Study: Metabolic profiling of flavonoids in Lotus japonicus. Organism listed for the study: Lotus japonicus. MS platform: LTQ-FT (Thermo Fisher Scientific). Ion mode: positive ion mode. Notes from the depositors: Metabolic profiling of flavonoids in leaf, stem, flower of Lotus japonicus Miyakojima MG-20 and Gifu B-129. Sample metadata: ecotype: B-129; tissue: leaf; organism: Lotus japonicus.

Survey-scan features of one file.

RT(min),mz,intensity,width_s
18.17,308.000,1.5e4,16
18.17,536.772,1.1e4,16
18.17,540.612,1.1e4,220
18.17,548.154,8.0e3,12
18.19,671.529,2.1e4,13
18.21,671.329,2.4e4,16
18.21,423.362,2.0e4,9
18.21,295.952,1.3e4,13
18.21,246.711,8.4e3,12
18.21,246.793,7.9e3,11
18.22,422.932,2.3e4,13
18.22,670.927,2.2e4,10
18.22,235.180,1.5e4,22
18.22,581.448,1.2e4,13
18.22,697.536,1.2e4,13
18.22,296.052,1.1e4,11
18.22,697.737,1.0e4,15
18.22,671.730,1.0e4,8
18.22,839.160,8.1e3,11
18.22,537.601,8.0e3,16
18.22,295.951,8.0e3,16
18.24,559.943,1.7e4,6
18.24,271.188,1.6e4,11
18.24,985.498,1.1e4,13
18.24,246.710,8.6e3,11
18.26,249.206,1.6e4,9
18.26,479.808,1.3e4,10
18.26,838.908,1.1e4,11
18.26,423.505,1.1e4,11
18.26,479.665,8.5e3,14
18.27,559.274,1.8e4,11
18.27,309.997,1.6e4,19
18.27,838.658,1.1e4,15
18.27,697.938,8.3e3,10
18.29,378.035,2.2e4,145
18.29,581.281,1.0e4,7
18.31,479.952,8.6e3,11
18.32,271.188,1.4e4,5
18.32,536.604,1.1e4,8
18.32,282.094,1.0e4,5
18.36,277.139,8.1e3,7
18.36,541.200,7.5e3,8
18.37,538.192,7.5e3,6
18.44,552.142,2.4e4,11
18.48,271.188,1.4e4,17
18.48,308.000,1.3e4,6
18.50,249.206,1.4e4,15
18.55,824.329,1.3e4,7
18.59,559.608,7.9e3,13
18.66,271.188,1.4e4,25
18.68,1022.392,1.0e4,8
18.70,956.371,1.0e4,9
18.71,235.180,1.5e4,22
18.75,249.206,1.3e4,14
18.78,439.192,9.3e3,11
18.78,444.147,8.8e3,10
18.80,308.000,1.4e4,25
18.95,588.503,1.4e4,15
18.95,490.922,1.4e4,11
18.97,588.904,1.9e4,12
18.97,490.754,1.6e4,10
18.97,735.628,9.3e3,9
18.99,588.704,1.9e4,17
18.99,589.105,1.3e4,10
19.00,284.110,1.0e4,12
19.02,249.206,1.4e4,16
19.04,279.155,7.9e3,5
19.05,309.997,1.9e4,28
19.05,271.188,1.6e4,39
19.05,235.180,1.5e4,27
19.05,490.587,8.3e3,14
19.09,282.094,2.4e4,4
19.14,446.163,1.3e4,11
19.14,309.997,1.2e4,4
19.14,283.098,8.0e3,5
19.21,308.000,1.7e4,31
19.21,552.172,1.0e4,10
19.21,547.180,8.6e3,10
19.21,270.600,7.7e3,10
19.22,609.267,1.8e4,393
19.22,277.136,1.6e4,4
19.22,563.182,1.5e4,15
19.22,298.068,1.2e4,8
19.22,269.096,8.5e3,12
19.24,536.245,2.4e4,13
19.24,550.175,2.0e4,13
19.24,551.173,9.5e3,10
19.24,543.176,9.0e3,14
19.24,269.097,7.6e3,9
19.26,572.129,1.6e4,14
19.26,603.170,1.1e4,17
19.26,508.190,9.4e3,12
19.27,420.622,1.5e4,14
19.29,304.640,1.1e4,55
19.29,421.621,9.7e3,11
19.29,279.086,8.0e3,13
19.34,376.038,2.4e4,112
19.37,309.997,1.6e4,14
19.39,361.139,1.3e4,7
19.39,249.206,1.3e4,14
